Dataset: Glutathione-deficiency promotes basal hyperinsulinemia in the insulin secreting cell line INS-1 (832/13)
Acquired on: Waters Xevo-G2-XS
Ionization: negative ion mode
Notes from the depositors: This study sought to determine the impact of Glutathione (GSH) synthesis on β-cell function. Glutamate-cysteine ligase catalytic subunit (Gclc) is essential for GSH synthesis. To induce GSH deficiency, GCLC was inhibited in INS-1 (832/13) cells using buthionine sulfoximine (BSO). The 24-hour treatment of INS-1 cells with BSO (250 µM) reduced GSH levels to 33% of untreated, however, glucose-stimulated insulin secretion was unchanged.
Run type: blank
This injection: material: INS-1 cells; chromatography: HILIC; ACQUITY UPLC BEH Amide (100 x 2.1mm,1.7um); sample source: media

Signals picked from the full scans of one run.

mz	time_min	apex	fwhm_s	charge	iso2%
194.048	2.45	3.6e3	9	-	-
237.993	2.46	5.5e3	17	-	-
162.959	2.46	4.0e3	26	-	-
316.925	2.46	3.7e3	23	-	-
274.879	2.46	3.5e3	9	-	-
126.999	2.46	3.7e3	42	-	-
136.936	2.46	3.5e3	40	-	-
222.977	2.47	6.4e3	13	-	-
260.069	2.47	3.2e3	3	-	-
204.970	2.48	3.7e3	24	-	-
238.989	2.48	5.1e3	24	-	-
221.031	2.49	7.2e3	3	-	-
202.026	2.50	8.2e3	31	-	-
159.101	2.50	7.4e3	8	1	-
242.101	2.50	3.9e3	17	-	-
187.009	2.51	1.0e4	32	-	-
129.055	2.51	3.4e3	9	-	-
155.946	2.51	7.6e3	46	-	-
209.044	2.52	1.7e4	6	-	-
176.974	2.52	9.8e3	14	-	-
256.233	2.52	7.1e3	3	-	-
334.093	2.52	5.2e3	6	-	-
261.028	2.52	4.3e3	9	-	-
236.989	2.52	2.5e4	7	-	-
173.957	2.53	8.7e3	44	-	-
307.109	2.53	8.3e3	5	-	-
252.091	2.53	3.4e4	6	-	-
251.088	2.53	1.6e4	6	-	-
115.032	2.53	4.3e3	6	-	-
290.064	2.53	3.5e3	4	-	-
210.052	2.53	3.3e3	4	-	-
217.004	2.54	7.6e3	3	-	-
329.074	2.54	6.1e3	11	-	-
242.104	2.54	3.6e3	6	-	-
174.954	2.55	7.5e3	42	-	-
276.940	2.55	5.2e3	30	-	-
260.069	2.55	3.2e3	11	-	-
240.936	2.56	3.7e3	7	-	-
134.959	2.56	4.1e3	19	-	-
255.088	2.58	5.1e3	13	-	-
290.068	2.58	4.5e3	9	-	-
139.063	2.58	1.6e4	3	-	-
288.070	2.58	1.3e4	7	-	-
138.058	2.58	7.0e3	4	-	-
287.066	2.58	6.4e3	8	-	-
288.066	2.59	1.3e4	3	-	-
152.934	2.59	3.5e3	3	-	-
209.949	2.60	3.3e3	2	-	-
268.799	2.60	1.7e4	3	-	-
270.797	2.60	1.0e4	3	-	-
685.527	2.60	5.1e3	8	1	-
210.841	2.60	5.1e3	3	-	-
265.146	2.60	4.1e3	3	-	-
284.774	2.60	3.4e3	2	-	-
266.802	2.61	9.9e3	3	-	-
182.929	2.61	9.6e3	3	-	-
184.927	2.61	4.5e3	3	-	-
208.843	2.61	4.0e3	2	-	-
227.090	2.61	1.8e4	4	-	-
134.046	2.61	8.5e3	6	-	-
687.543	2.61	4.2e3	7	1	-
737.529	2.61	3.3e3	5	1	32
157.907	2.62	1.4e4	3	1	-
92.926	2.62	1.3e4	48	-	-
248.079	2.62	9.8e3	6	-	-
119.975	2.62	3.5e3	31	-	-
735.521	2.62	3.4e3	4	1	-
263.076	2.62	3.4e3	9	-	-
155.910	2.62	1.9e4	3	-	-
135.029	2.62	8.6e3	5	-	-
119.043	2.62	8.1e3	4	-	-
146.865	2.62	3.9e3	13	-	-
144.868	2.62	3.6e3	14	-	-
300.066	2.63	5.7e3	26	-	-
249.122	2.63	5.0e3	5	-	-
510.115	2.63	5.0e3	13	-	-
208.933	2.63	4.2e3	16	-	-
291.203	2.63	3.2e3	8	-	-
508.099	2.63	3.2e3	9	-	-
140.047	2.63	1.6e4	6	-	-
161.841	2.63	1.2e4	48	-	-
139.043	2.63	5.7e3	2	-	-
519.148	2.63	5.6e3	4	-	-
267.063	2.63	3.7e3	3	-	-
497.166	2.64	2.4e4	4	1	14
163.838	2.64	4.5e3	49	-	-
159.844	2.65	1.3e4	48	-	-
297.148	2.65	4.6e3	2	-	-
423.100	2.65	4.3e3	4	-	-
310.091	2.66	4.2e4	6	-	-
309.089	2.66	1.3e4	6	-	-
313.238	2.66	9.2e3	4	1	-
288.101	2.66	5.0e3	6	-	-
414.065	2.66	4.6e3	5	-	-
176.843	2.66	4.3e3	50	-	-
424.103	2.66	3.8e3	5	-	-
180.838	2.66	3.3e3	34	-	-
416.072	2.66	1.6e4	4	-	-
415.070	2.66	1.2e4	5	-	-
418.070	2.66	5.3e3	5	-	-
458.076	2.66	3.4e3	4	-	-
606.329	2.67	6.3e3	4	-	-
417.069	2.67	5.3e3	4	-	-
242.962	2.68	8.7e3	4	-	-
192.065	2.68	6.2e3	9	-	-
266.996	2.68	5.9e3	3	-	-
252.940	2.68	9.3e3	29	-	-
464.310	2.68	4.0e3	8	1	-
356.093	2.68	4.0e3	58	-	-
224.948	2.69	4.0e3	3	-	-
483.149	2.69	4.0e3	7	-	-
134.892	2.69	7.3e3	28	-	-
178.841	2.69	6.8e3	22	-	-
254.937	2.69	3.6e3	5	-	-
276.065	2.70	4.2e3	10	-	-
561.328	2.72	5.4e3	3	-	-
342.077	2.72	5.8e3	58	-	-
398.103	2.73	2.2e4	59	-	-
297.153	2.73	5.5e3	37	1	-
835.478	2.73	3.4e3	13	-	-
444.138	2.73	3.2e3	10	-	-
481.308	2.74	4.0e3	2	-	-
311.221	2.74	6.4e3	2	1	-
232.925	2.75	7.4e3	7	-	-
206.081	2.75	2.2e4	10	1	-
606.327	2.75	2.2e4	6	1	30
164.071	2.75	3.5e3	13	-	-
262.084	2.76	3.4e3	12	-	-
604.313	2.76	2.8e4	5	1	-
552.307	2.76	1.1e4	5	1	-
602.298	2.77	9.4e3	6	1	-
267.067	2.77	5.2e3	3	-	-
224.948	2.77	4.4e3	3	-	-
275.936	2.77	3.6e3	3	-	-
311.167	2.78	1.3e4	33	-	-
399.103	2.78	7.6e3	25	-	-
470.142	2.78	3.8e3	50	-	-
578.299	2.78	4.2e4	5	1	-
385.127	2.78	2.0e4	4	1	16
400.100	2.78	8.6e3	59	-	-
307.110	2.79	2.3e4	3	1	-
235.074	2.79	6.2e3	13	-	-
309.091	2.79	5.5e3	4	-	-
508.568	2.79	5.1e3	4	-	-
285.127	2.79	9.9e3	4	-	-
283.263	2.79	6.5e3	6	1	-
616.287	2.79	4.7e3	5	1	49
734.195	2.79	4.3e3	3	-	-
254.937	2.79	4.1e3	19	-	-
558.571	2.79	3.8e3	3	-	-
262.088	2.79	3.5e3	14	-	-
248.970	2.80	1.1e4	4	-	-
260.919	2.80	8.6e3	6	-	-
663.567	2.80	5.6e3	8	1	-
734.203	2.80	4.4e3	6	1	53
674.238	2.80	3.5e3	7	-	-
444.133	2.80	3.3e3	3	-	-
242.959	2.81	1.1e4	3	-	-
373.101	2.81	9.6e3	29	-	-
473.144	2.81	6.9e3	8	1	-
237.090	2.81	6.0e3	30	-	-
282.956	2.81	5.3e3	5	-	-
261.134	2.81	4.8e3	10	-	-
732.194	2.81	4.4e3	6	1	-
285.123	2.82	9.7e3	2	-	-
265.046	2.82	6.2e3	8	-	-
356.096	2.82	3.6e3	2	-	-
444.139	2.82	3.3e3	6	-	-
213.017	2.82	1.4e4	3	-	-
316.989	2.82	3.7e3	4	-	-
507.328	2.83	3.8e4	5	-	-
494.323	2.83	1.4e4	5	1	-
544.315	2.83	1.4e4	5	1	35
248.973	2.83	1.1e4	12	-	-
260.073	2.83	3.6e3	2	-	-
730.178	2.84	4.3e3	7	-	-
284.090	2.84	4.0e3	6	-	-
279.231	2.85	5.9e3	5	-	-
504.533	2.85	5.6e3	3	-	-
492.308	2.85	3.4e3	4	-	-
469.139	2.86	1.3e4	59	-	-
242.959	2.86	1.1e4	2	-	-
699.495	2.86	4.5e3	27	1	-
466.137	2.86	4.2e3	20	-	-
542.300	2.86	3.8e3	5	1	-
612.256	2.86	3.2e3	6	-	-
471.138	2.86	5.1e3	30	-	-
431.147	2.87	6.3e3	35	-	-
224.951	2.87	5.5e3	15	-	-
552.282	2.87	3.6e3	5	1	-
157.035	2.88	6.3e3	5	-	-
275.933	2.88	4.4e3	5	-	-
706.174	2.88	3.9e3	6	-	-
529.301	2.88	3.7e3	3	-	-
526.291	2.89	9.6e3	6	1	-
432.308	2.89	5.3e3	3	-	-
234.929	2.89	6.5e3	21	-	-
329.188	2.89	5.8e3	3	1	-
232.925	2.90	1.3e4	2	-	-
432.313	2.90	4.4e3	3	-	-
466.295	2.90	3.6e3	4	1	-
516.287	2.90	3.5e3	5	1	-
430.150	2.90	6.5e3	12	-	-
466.290	2.90	3.6e3	3	1	-
500.276	2.91	2.3e4	4	1	-
502.291	2.91	6.5e3	7	-	-
516.282	2.91	3.7e3	2	1	38
405.905	2.91	5.6e3	35	-	-
483.881	2.91	3.2e3	35	-	-
197.957	2.92	3.2e4	40	-	-
199.953	2.92	1.5e4	38	-	-
94.924	2.92	1.0e4	48	-	-
406.901	2.92	9.4e3	30	1	23
318.888	2.92	6.0e3	41	-	-
345.937	2.92	4.9e3	19	-	-
329.922	2.92	4.3e3	32	-	-
257.924	2.93	2.6e4	41	-	-
330.918	2.93	1.5e4	33	-	-
346.934	2.93	6.5e3	32	-	-
275.933	2.93	4.9e3	2	-	-
440.870	2.93	4.0e3	43	-	-
232.922	2.93	1.2e4	2	-	-
314.905	2.93	8.5e3	43	-	-
268.095	2.93	3.7e3	6	-	-
478.291	2.94	1.4e4	7	1	-
266.996	2.94	7.8e3	16	-	-
332.914	2.94	6.8e3	35	-	-
241.964	2.94	6.6e3	32	-	-
331.918	2.94	4.2e3	32	-	-
301.931	2.95	1.5e4	37	-	-
178.841	2.95	5.1e3	18	-	-
602.301	2.95	4.1e3	2	-	-
302.927	2.95	3.6e4	34	1	-
379.908	2.95	1.1e4	37	-	-
604.315	2.95	7.8e3	3	1	57
224.104	2.95	7.1e3	10	-	-
278.934	2.95	6.3e3	20	-	-
362.893	2.95	5.7e3	19	-	-
484.878	2.95	4.8e3	33	1	-
508.912	2.95	3.4e3	34	-	-
380.905	2.96	2.3e4	37	1	-
242.962	2.96	1.4e4	14	-	-
528.307	2.96	1.3e4	2	1	-
200.951	2.96	1.1e4	40	-	-
336.898	2.96	1.0e4	41	-	-
266.000	2.96	3.5e3	11	-	-
355.918	2.96	3.4e3	29	-	-
578.299	2.96	1.2e4	2	1	-
448.948	2.96	3.9e3	39	-	-
580.311	2.97	1.1e4	2	1	32
530.314	2.97	9.9e3	2	-	-
356.915	2.97	6.6e3	34	-	-
255.212	2.97	5.5e3	7	-	-
304.926	2.97	4.5e3	33	-	-
268.098	2.97	3.4e3	4	-	-
307.109	2.97	2.7e4	3	1	10
476.277	2.97	2.6e4	4	1	-
229.134	2.97	3.8e3	3	-	-
358.914	2.97	3.2e3	5	-	-
370.970	2.98	3.9e3	30	-	-
259.921	2.98	1.9e4	42	-	-
659.465	2.98	4.5e3	25	-	-
276.930	2.99	2.2e4	43	-	-
260.919	2.99	1.3e4	25	-	-
344.974	2.99	6.9e3	35	-	-
403.944	2.99	4.6e3	39	-	-
382.903	2.99	3.7e3	28	-	-
494.322	3.00	4.9e3	2	-	-
544.316	3.00	4.4e3	3	-	-
261.134	3.00	4.1e3	4	-	-
306.097	3.01	6.4e3	9	-	-
346.069	3.02	2.5e4	14	1	36
345.937	3.02	3.8e3	14	-	-
224.951	3.03	4.9e3	12	-	-
310.092	3.04	1.7e4	12	-	-
362.895	3.04	5.8e3	21	-	-
267.000	3.04	5.5e3	3	-	-
245.092	3.04	1.7e4	9	1	-
292.206	3.04	5.8e3	4	-	-
268.799	3.04	5.6e3	27	-	-
291.203	3.04	4.7e3	4	-	-
528.303	3.04	4.0e3	3	-	-
343.978	3.04	3.4e3	25	-	-
249.125	3.06	5.4e3	3	-	-
96.958	3.07	3.8e3	59	-	-
302.095	3.07	4.1e3	5	-	-
272.113	3.08	7.4e3	8	-	-
500.279	3.08	7.3e3	3	-	-
266.080	3.08	4.3e3	5	-	-
275.936	3.08	4.9e3	4	-	-
265.049	3.09	1.4e4	5	-	-
148.076	3.09	4.2e3	2	-	-
368.998	3.09	4.0e3	16	-	-
234.929	3.10	5.3e3	9	-	-
275.933	3.10	4.7e3	7	-	-
242.959	3.11	9.5e3	3	-	-
295.106	3.11	6.3e3	24	1	-
376.082	3.11	4.1e3	7	-	-
266.802	3.11	3.5e3	29	-	-
237.090	3.12	5.9e3	12	-	-
278.975	3.12	4.6e3	8	-	-
404.940	3.13	1.1e4	39	-	-
476.276	3.13	9.4e3	2	1	-
326.963	3.13	4.1e3	35	-	-
242.962	3.13	8.9e3	2	-	-
285.127	3.14	1.8e4	4	1	-
277.933	3.14	4.0e3	6	-	-
248.973	3.15	5.8e3	5	-	-
192.065	3.15	6.4e3	3	-	-
345.086	3.16	7.7e3	7	-	-
328.081	3.16	5.3e3	2	1	27
277.186	3.16	3.4e3	3	-	-
235.074	3.17	7.0e3	8	-	-
288.101	3.17	1.2e4	4	1	10
164.070	3.17	5.1e3	3	-	-
399.101	3.17	3.4e3	2	-	-
381.203	3.19	3.5e3	4	-	-
368.999	3.19	4.2e3	15	-	-
224.104	3.19	3.6e3	3	-	-
275.936	3.20	3.9e3	6	-	-
327.264	3.21	1.0e4	4	1	-
255.212	3.22	3.2e4	3	-	-
272.113	3.22	5.7e3	5	-	-
254.209	3.23	1.7e4	3	-	-
242.959	3.23	5.9e3	3	-	-
260.069	3.23	4.3e3	31	-	-
253.204	3.23	4.1e3	4	-	-
277.186	3.24	1.5e4	2	-	-
234.926	3.24	5.0e3	3	-	-
275.178	3.24	3.6e3	2	-	-
265.049	3.24	2.5e4	4	-	-
276.181	3.24	9.6e3	3	-	-
629.155	3.25	6.0e3	9	1	52
282.956	3.25	9.1e3	34	-	-
299.971	3.26	4.6e3	22	-	-
277.933	3.26	3.5e3	6	-	-
473.142	3.27	1.5e4	2	1	-
178.841	3.27	4.3e3	42	-	-
329.074	3.28	1.9e4	3	1	12
156.041	3.28	7.1e3	6	-	-
151.024	3.28	4.7e3	6	-	-
172.097	3.28	3.6e3	3	-	-
312.105	3.29	4.5e3	7	-	-
203.082	3.29	3.9e3	3	-	-
387.164	3.30	8.7e3	2	-	-
401.126	3.30	4.9e3	5	-	-
437.104	3.30	3.5e3	6	1	-
411.310	3.30	9.6e3	3	-	-
234.929	3.30	4.5e3	6	-	-
241.070	3.30	4.0e3	4	-	-
343.177	3.30	3.4e3	2	-	-
479.103	3.31	1.6e4	6	1	12
231.079	3.31	9.7e3	2	-	-
234.926	3.31	5.5e3	7	-	-
308.140	3.31	2.0e4	3	1	-
388.106	3.31	8.6e3	3	1	-
231.076	3.31	8.0e3	3	-	-
478.108	3.31	3.7e3	6	-	-
381.908	3.31	3.2e3	3	-	-
175.019	3.31	3.2e3	2	-	-
265.039	3.32	4.7e3	4	-	-
317.201	3.33	3.6e3	2	-	-
318.203	3.34	4.7e3	3	-	-
233.926	3.34	3.8e3	3	-	-
276.103	3.34	8.5e3	5	-	-
549.105	3.34	7.8e3	3	-	-
277.107	3.35	1.4e4	6	-	-
377.140	3.35	3.5e3	4	-	-
514.284	3.35	4.4e4	2	1	7
237.093	3.35	4.7e3	3	-	-
415.054	3.35	4.4e3	2	-	-
131.888	3.36	1.1e4	29	-	-
134.883	3.36	7.0e3	24	-	-
274.879	3.36	6.3e3	16	-	-
241.073	3.36	4.7e3	3	-	-
349.150	3.36	3.2e3	2	-	-
360.934	3.36	6.2e3	33	-	-
172.097	3.37	2.7e4	3	1	-
130.086	3.37	7.6e3	3	-	-
544.223	3.37	4.8e3	3	1	-
448.520	3.37	3.8e4	2	-	-
553.122	3.37	3.7e4	3	1	30
314.102	3.37	1.0e4	16	1	-
448.690	3.37	7.4e3	2	-	-
217.061	3.37	4.8e3	4	-	-
292.891	3.38	5.0e3	10	-	-
133.885	3.38	3.8e3	29	-	-
182.989	3.38	9.3e3	14	-	-
238.186	3.39	1.6e4	3	-	-
195.199	3.39	3.2e3	2	-	-
365.163	3.40	8.6e3	2	1	-
236.149	3.40	5.4e3	2	-	-
599.180	3.40	3.3e3	8	1	-
308.201	3.40	2.3e4	3	-	-
189.052	3.40	1.4e4	4	-	-
453.189	3.40	7.9e3	3	1	-
307.196	3.41	1.7e4	3	-	-
410.183	3.41	6.1e3	3	-	-
306.193	3.41	5.6e3	3	-	-
205.028	3.41	5.2e3	3	-	-
